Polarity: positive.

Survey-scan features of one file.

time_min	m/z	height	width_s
17.45	112.087	1.5e1	5
17.45	414.271	9.1e0	4
17.45	111.020	8.1e0	5
17.46	607.585	4.2e1	11
17.46	618.594	3.8e1	4
17.46	602.556	3.7e1	5
17.46	649.645	3.0e1	3
17.46	103.957	2.6e1	6
17.46	560.516	2.5e1	9
17.46	510.506	2.3e1	7
17.46	573.507	1.9e1	10
17.47	604.568	4.3e1	6
17.47	524.506	3.1e1	11
17.47	158.965	2.7e1	5
17.47	355.287	2.2e1	4
17.47	512.522	1.6e1	4
17.47	511.500	1.5e1	5
17.48	570.479	2.1e1	5
17.48	659.518	1.3e1	5
17.48	664.463	1.1e1	5
17.49	634.625	4.5e1	9
17.49	646.618	4.3e1	16
17.49	662.665	3.7e1	2
17.49	609.614	2.9e1	5
17.49	574.521	2.9e1	4
17.49	197.973	1.3e1	6
17.50	568.580	3.6e1	8
17.50	623.612	3.2e1	5
17.50	557.467	1.9e1	3
17.50	506.462	1.3e1	7
17.50	727.683	1.1e1	5
17.50	536.506	3.0e1	4
17.50	555.472	1.1e1	5
17.51	582.586	4.2e1	5
17.51	744.755	1.4e1	4
17.52	565.545	3.4e1	5
17.52	129.991	2.3e1	9
17.52	539.527	2.3e1	6
17.52	234.962	1.3e1	4
17.52	500.513	1.3e1	5
17.52	746.575	8.8e0	4
17.53	588.539	3.6e1	10
17.53	556.582	2.1e1	4
17.53	734.708	1.8e1	4
17.53	547.496	1.7e1	7
17.53	229.141	1.6e1	6
17.53	671.608	1.2e1	4
17.54	562.522	3.3e1	6
17.54	619.589	3.3e1	6
17.54	614.547	3.0e1	11
17.54	525.511	2.7e1	7
17.54	728.659	1.4e1	4
17.54	498.505	1.4e1	4
17.54	304.978	1.4e1	3
17.55	636.641	4.4e1	7
17.55	217.107	2.8e1	6
17.55	534.504	2.6e1	4
17.55	508.483	2.6e1	4
17.55	542.556	2.3e1	4
17.55	689.653	2.1e1	4
17.55	523.501	1.9e1	4
17.56	593.584	3.7e1	4
17.56	645.588	2.4e1	5
17.56	558.482	2.2e1	7
17.56	559.499	1.8e1	5
17.56	698.667	1.8e1	4
17.56	170.094	1.1e1	6
17.57	182.191	4.3e1	14
17.57	632.615	3.6e1	4
17.57	551.528	3.5e1	6
17.57	577.540	3.2e1	6
17.57	672.632	2.9e1	5
17.57	688.660	2.7e1	4
17.57	112.088	2.2e1	3
17.57	649.638	2.1e1	3
17.57	533.476	1.9e1	7
17.57	544.484	1.6e1	4
17.58	273.170	4.1e1	5
17.58	605.576	3.5e1	4
17.58	128.144	3.3e1	4
17.58	560.524	2.3e1	3
17.58	399.310	2.0e1	4
17.58	518.456	1.4e1	6
17.59	662.651	4.2e1	7
17.59	479.446	6.1e0	3
17.60	413.269	3.1e1	3
17.60	526.527	2.5e1	7
17.60	643.591	2.4e1	3
17.60	149.931	9.1e0	6
17.61	558.487	2.1e1	5
17.61	365.894	1.6e1	6
17.61	707.720	1.4e1	6
17.61	530.844	3.1e1	3
17.61	563.530	2.8e1	5
17.61	663.660	2.5e1	4
17.61	145.991	2.3e1	4
17.61	573.503	2.2e1	4
17.62	468.108	3.5e1	4
17.62	633.578	2.5e1	4
17.62	673.889	1.9e1	4
17.62	773.786	1.7e1	5
17.63	498.902	3.6e1	10
17.63	588.536	3.0e1	5
17.63	553.541	2.7e1	7
17.63	229.135	1.3e1	3
17.64	702.860	4.0e1	6
17.64	572.516	1.9e1	7
17.65	634.885	3.3e1	5
17.65	546.512	2.1e1	3
17.65	585.503	1.9e1	4
17.65	496.492	1.4e1	4
17.66	619.602	3.4e1	5
17.66	668.626	3.1e1	5
17.66	645.610	2.6e1	15
17.66	401.942	2.6e1	5
17.66	600.547	2.4e1	5
17.66	802.783	2.3e1	5
17.66	542.547	1.8e1	5
17.66	568.569	3.9e1	3
17.66	676.670	3.5e1	7
17.66	544.489	1.8e1	5
17.66	446.884	1.0e1	4
17.67	575.533	3.1e1	4
17.67	537.901	2.1e1	4
17.68	603.554	4.2e1	11
17.68	574.522	3.3e1	6
17.68	704.705	2.5e1	3
17.68	641.557	2.3e1	6
17.68	786.749	9.1e0	5
17.69	538.539	3.8e1	4
17.69	616.574	3.3e1	5
17.69	339.338	2.0e1	6
17.70	552.548	4.2e1	14
17.70	129.989	3.0e1	9
17.70	326.875	1.9e1	7
17.71	550.525	3.5e1	6
17.71	549.506	3.4e1	6
17.71	688.672	3.0e1	4
17.71	734.790	2.8e1	4
17.71	656.609	2.4e1	6
17.71	742.682	1.6e1	4
17.71	250.186	1.5e1	7
17.72	748.776	1.5e1	3
17.72	650.650	4.3e1	9
17.72	681.628	2.6e1	5
17.72	670.625	2.4e1	2
17.72	613.546	2.3e1	4
17.72	546.498	2.0e1	7
17.72	558.494	1.8e1	5
17.73	674.648	3.9e1	11
17.73	658.605	3.5e1	6
17.73	597.619	2.0e1	4
17.73	508.480	2.0e1	5
17.73	170.095	1.1e1	7
17.74	609.478	4.3e1	2
17.74	589.543	3.3e1	6
17.74	684.636	2.2e1	3
17.74	682.634	1.9e1	5
17.74	149.929	1.0e1	6
17.75	554.568	4.2e1	4
17.75	540.542	4.1e1	5
17.75	644.609	3.5e1	4
17.75	551.529	3.1e1	3
17.75	129.992	2.6e1	3
17.75	672.623	2.5e1	3
17.75	656.589	2.3e1	3
17.75	506.464	1.6e1	5
17.75	136.026	1.2e1	7
17.76	564.540	4.5e1	4
17.76	547.494	2.5e1	6
17.76	531.465	2.2e1	5
17.76	605.906	1.1e1	5
17.77	590.562	4.4e1	7
17.77	568.569	4.2e1	4
17.77	533.470	2.2e1	3
17.77	511.487	1.8e1	3
17.77	519.464	1.6e1	3
17.77	632.605	4.2e1	3
17.77	617.561	3.5e1	3
17.77	581.578	3.4e1	3
17.77	616.565	2.9e1	5
17.77	217.105	2.8e1	13
17.77	553.548	2.8e1	6
17.78	215.126	2.5e1	4
17.78	686.652	2.3e1	3
17.82	137.964	4.0e1	4
17.82	102.033	2.8e1	3
17.83	178.994	3.0e1	4
17.83	389.808	2.8e1	6
17.83	403.815	2.7e1	4
17.83	114.973	4.1e1	3
17.83	240.890	4.1e1	5
17.83	158.004	4.1e1	4
17.84	124.961	3.2e1	6
17.85	180.974	2.1e1	4
17.86	425.760	3.8e1	4
17.86	255.912	1.8e1	3
17.86	430.732	1.7e1	5
17.87	256.907	4.0e1	3
17.87	314.817	1.8e1	4
17.88	458.741	2.8e1	5
17.88	692.555	1.3e1	4
17.88	353.833	4.4e1	4
17.88	477.720	1.9e1	3
17.92	262.859	2.8e1	3
17.92	271.895	2.2e1	4
17.93	153.982	3.6e1	3
17.93	165.988	2.5e1	4
17.93	125.963	1.7e1	6
17.93	200.992	1.4e1	5
17.94	494.806	4.3e1	7
17.94	230.880	1.6e1	5
17.94	148.469	1.3e1	3
17.94	190.989	7.1e0	4
17.94	110.522	3.8e1	8
17.94	260.875	3.8e1	6
17.94	299.898	3.7e1	6
17.94	117.939	3.7e1	4
17.94	115.971	3.1e1	3
17.94	180.996	1.3e1	5
17.94	125.472	8.1e0	10
17.94	281.381	7.1e0	4
17.94	554.737	7.1e0	2
17.95	136.462	1.4e1	17
17.96	126.966	2.9e1	9
17.96	146.975	2.5e1	5
17.96	109.021	2.3e1	10
17.96	127.458	1.6e1	8
17.96	206.434	1.4e1	7
17.98	144.987	3.4e1	3
17.99	300.904	2.3e1	5
17.99	288.886	2.1e1	4
17.99	143.042	1.2e1	7
17.99	478.715	1.1e1	4
17.99	105.958	9.1e0	6
18.00	276.895	2.8e1	7
18.00	157.999	1.9e1	4
18.00	291.859	1.8e1	4
18.00	176.971	1.6e1	7
18.01	304.897	4.3e1	5
18.01	263.869	3.9e1	4
18.01	117.936	3.2e1	3
18.02	256.895	2.8e1	11
18.02	126.956	2.1e1	6
18.02	365.805	1.1e1	7
18.03	183.987	2.2e1	7
18.03	595.649	1.3e1	8
18.03	214.900	7.1e0	3
18.04	156.966	4.4e1	4
18.04	124.958	1.0e1	5
18.04	131.932	1.0e1	4
18.04	103.959	9.7e0	10
18.04	377.795	5.1e0	5
18.04	368.799	4.1e0	4
18.05	208.944	1.4e1	3
18.05	165.982	1.4e1	5
18.05	109.024	1.1e1	7
18.05	286.896	9.1e0	5
18.06	153.000	1.2e1	4
18.06	102.014	7.1e0	8
18.06	492.728	7.1e0	6
18.07	300.903	1.4e1	6
18.07	186.426	9.8e0	5
18.08	112.960	3.6e1	5
18.08	509.722	3.1e1	7
18.08	276.897	2.7e1	3
18.08	112.016	2.4e1	13
18.08	219.932	6.1e0	3
18.08	290.880	4.1e0	4
18.09	303.886	3.9e1	7
18.09	480.723	3.4e1	6
18.10	156.968	2.9e1	8
18.10	361.803	1.9e1	7
18.10	271.901	9.1e0	3
18.10	199.976	6.1e0	6
18.10	110.521	2.2e1	5
18.10	144.983	1.7e1	5
18.10	262.865	1.7e1	4
18.10	185.919	9.7e0	4
18.11	140.962	2.6e1	9
18.11	248.856	1.4e1	4
18.11	217.868	9.7e0	4
18.11	415.755	6.1e0	4
18.11	523.718	4.1e0	5
18.12	100.012	9.1e0	11
18.12	127.459	6.2e0	3
18.12	279.852	5.1e0	4
18.13	218.872	1.8e1	5
18.13	126.961	1.6e1	5
18.14	318.795	3.9e1	7
18.15	453.781	2.8e1	6
18.15	117.962	1.4e1	7
18.15	165.989	1.1e1	5
18.16	112.957	3.4e1	6
18.16	147.965	2.0e1	4
18.16	169.975	1.6e1	4
18.16	184.984	2.0e1	2
18.16	153.944	9.1e0	6
18.16	470.793	4.1e0	7
18.17	138.986	9.1e0	5
18.17	414.731	7.1e0	4
18.18	126.970	1.7e1	5
18.18	131.973	1.6e1	5
18.18	100.009	5.9e0	6
18.19	112.962	2.8e1	4
18.19	248.870	1.5e1	6
18.19	130.004	7.1e0	8
18.20	597.663	1.0e1	5
18.20	131.933	9.1e0	6
18.20	234.948	7.2e0	6
18.21	263.871	4.5e1	5
18.21	509.722	1.8e1	5
18.21	481.732	9.1e0	4
18.21	138.993	6.1e0	4
18.21	238.950	5.1e0	6
18.22	112.958	2.4e1	7
18.22	176.972	7.6e0	4
18.23	117.932	1.4e1	5
18.23	171.993	1.3e1	4
18.23	125.959	8.1e0	3
18.23	108.963	7.1e0	7
18.23	101.969	7.1e0	10
18.23	109.025	6.1e0	4
18.24	304.886	2.3e1	4
18.24	140.998	1.5e1	9
18.24	153.946	7.7e0	2
18.24	277.890	6.1e0	5
18.24	415.745	5.1e0	3
18.25	103.957	4.1e0	4
18.26	516.684	5.1e0	5
18.26	143.047	5.1e0	3
18.27	114.966	3.8e1	9
18.27	157.997	1.0e1	3
18.27	145.932	3.6e1	6
18.27	131.975	1.3e1	5
18.27	126.968	9.1e0	3
18.28	597.637	5.1e0	4
18.29	243.897	4.1e0	5
18.30	235.875	1.1e1	3
18.30	138.978	9.1e0	5
18.30	107.956	7.1e0	4
18.30	130.006	6.1e0	3
18.31	316.813	4.8e0	4
18.31	421.796	4.1e0	3
18.32	146.942	1.3e1	8
18.32	267.890	4.5e0	9
18.32	135.947	1.7e1	5
18.32	102.009	7.1e0	3
18.33	193.921	1.8e1	4
18.33	129.970	5.3e0	4
18.34	114.970	3.2e1	9
18.34	263.871	3.0e1	4
18.34	135.941	1.5e1	4
18.34	103.960	4.1e0	3
18.35	115.962	1.5e1	5
18.38	137.971	1.1e1	5
18.38	111.968	1.8e1	5
18.40	112.018	8.1e0	8
18.40	108.958	6.1e0	5
18.40	142.812	5.1e0	2
18.41	185.980	4.4e0	4
18.42	408.791	2.4e1	3
18.42	512.827	1.1e1	3
18.42	234.944	7.1e0	3
18.42	126.948	5.1e0	5
18.42	298.867	4.1e0	4
18.43	287.890	2.2e1	6
18.43	111.972	1.7e1	5
18.44	110.020	9.1e0	3
18.44	107.949	9.1e0	9
18.45	171.983	4.1e0	3
18.46	154.972	1.7e1	5
18.47	154.965	1.6e1	5
18.47	193.925	1.4e1	6
18.47	130.007	8.1e0	4
18.48	117.935	2.9e1	7
18.48	261.854	7.1e0	5
18.49	276.898	1.3e1	5
18.49	131.931	5.1e0	5
18.49	201.864	4.1e0	5
18.50	126.973	1.1e1	6
18.51	135.943	1.7e1	6
18.52	156.970	1.4e1	5
18.52	363.788	1.3e1	5
18.53	108.961	6.1e0	7
18.53	406.773	5.1e0	4
18.53	160.965	5.1e0	5
18.53	155.979	4.1e0	3
18.54	143.957	4.3e1	3
18.54	114.967	2.1e1	5
18.54	100.504	5.1e0	4
18.54	125.965	5.7e0	3
18.55	145.936	4.5e1	9
18.56	135.945	1.6e1	3
18.56	153.956	5.1e0	5
18.57	241.885	1.5e1	5
18.58	131.933	6.1e0	5
18.58	100.510	4.1e0	6
18.60	143.964	4.0e1	5
18.60	145.930	2.8e1	5
